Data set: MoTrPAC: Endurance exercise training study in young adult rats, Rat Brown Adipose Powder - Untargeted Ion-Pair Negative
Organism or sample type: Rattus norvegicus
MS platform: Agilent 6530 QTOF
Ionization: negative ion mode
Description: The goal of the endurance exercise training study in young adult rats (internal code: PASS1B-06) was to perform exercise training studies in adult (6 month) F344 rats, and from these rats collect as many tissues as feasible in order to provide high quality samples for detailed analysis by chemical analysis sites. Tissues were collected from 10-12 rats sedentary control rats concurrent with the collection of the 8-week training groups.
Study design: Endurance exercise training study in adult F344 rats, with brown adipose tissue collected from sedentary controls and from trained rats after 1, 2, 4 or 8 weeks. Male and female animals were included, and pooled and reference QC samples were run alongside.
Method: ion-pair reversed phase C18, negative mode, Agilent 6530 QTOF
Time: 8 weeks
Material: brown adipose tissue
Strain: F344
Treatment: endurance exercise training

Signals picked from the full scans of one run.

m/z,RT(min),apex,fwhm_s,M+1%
247.014,6.49,7.4e3,8,-
329.017,6.49,5.5e3,9,-
359.027,6.49,5.3e3,7,21
316.979,6.49,4.6e3,15,-
411.020,6.49,4.4e3,11,-
171.027,6.49,4.3e3,9,-
450.975,6.49,3.1e3,11,-
441.031,6.49,2.9e3,7,-
335.034,6.49,2.5e3,6,-
336.963,6.49,2.4e3,10,-
320.996,6.49,2.3e3,6,-
433.010,6.49,2.3e3,5,-
364.989,6.49,2.0e3,5,-
287.052,6.50,6.2e3,5,-
111.020,6.50,4.5e3,5,-
204.965,6.50,4.2e3,8,-
236.971,6.50,3.0e3,21,-
286.970,6.50,3.0e3,10,-
368.971,6.50,2.9e3,11,-
318.975,6.50,2.3e3,14,-
399.065,6.50,2.1e3,6,-
341.024,6.52,7.2e3,9,-
459.029,6.52,3.8e3,4,-
328.938,6.52,3.3e3,7,-
229.012,6.54,7.7e3,7,-
541.034,6.54,3.3e3,8,-
453.009,6.54,3.1e3,11,-
236.948,6.54,2.8e3,6,-
348.976,6.54,2.5e3,10,-
469.006,6.54,2.3e3,10,-
463.014,6.54,2.3e3,6,-
519.052,6.55,7.3e3,6,-
276.941,6.55,4.9e3,12,-
311.015,6.55,4.4e3,7,-
422.997,6.55,4.2e3,6,-
340.994,6.55,3.3e3,12,-
306.951,6.55,2.8e3,11,-
392.966,6.55,2.7e3,15,-
363.012,6.55,2.2e3,12,-
505.001,6.55,2.2e3,6,-
282.958,6.55,2.1e3,12,-
460.988,6.55,2.1e3,7,-
520.998,6.55,2.1e3,10,-
234.976,6.57,6.4e3,19,-
408.992,6.57,5.5e3,8,-
579.073,6.57,5.0e3,6,-
388.957,6.57,4.9e3,7,-
398.982,6.57,3.9e3,12,30
549.064,6.57,3.6e3,7,-
387.019,6.57,3.2e3,8,-
495.061,6.57,2.3e3,7,-
378.978,6.57,2.3e3,12,-
242.965,6.57,2.2e3,4,-
490.987,6.57,2.1e3,8,-
555.084,6.59,6.7e3,4,-
364.968,6.59,4.3e3,4,-
358.947,6.59,3.6e3,13,-
577.064,6.59,3.5e3,5,-
377.055,6.59,2.7e3,7,-
200.955,6.59,2.6e3,9,-
287.023,6.59,2.1e3,6,-
515.104,6.60,4.4e3,5,-
531.090,6.60,3.8e3,6,-
601.058,6.60,3.4e3,8,-
385.002,6.60,3.1e3,8,-
549.113,6.60,2.9e3,5,-
283.068,6.62,1.2e4,6,15
92.928,6.62,5.5e3,5,-
525.078,6.62,5.1e3,6,-
491.114,6.62,4.1e3,5,-
391.081,6.62,3.3e3,6,-
191.020,6.62,2.7e3,16,-
100.934,6.62,2.6e3,14,-
421.013,6.62,2.5e3,6,-
543.048,6.62,2.1e3,4,-
429.154,6.64,1.2e4,5,26
130.944,6.64,1.1e4,8,15
443.074,6.64,1.1e4,6,19
261.041,6.64,7.3e3,5,-
407.172,6.64,6.4e3,5,-
323.041,6.64,6.3e3,6,-
367.089,6.64,5.7e3,6,-
505.140,6.64,5.3e3,5,-
315.096,6.64,5.2e3,5,-
381.037,6.64,5.0e3,6,-
146.983,6.64,4.7e3,6,-
263.037,6.64,4.1e3,6,-
307.068,6.64,4.0e3,6,-
587.142,6.64,3.9e3,5,-
346.296,6.64,3.6e3,16,-
99.926,6.64,3.5e3,8,-
94.925,6.64,3.4e3,5,-
399.026,6.64,3.0e3,6,-
225.065,6.64,3.0e3,6,-
507.135,6.64,2.8e3,5,-
543.094,6.64,2.7e3,5,-
382.994,6.64,2.6e3,7,-
115.921,6.64,2.4e3,8,-
116.051,6.64,2.3e3,5,-
487.105,6.64,2.2e3,6,-
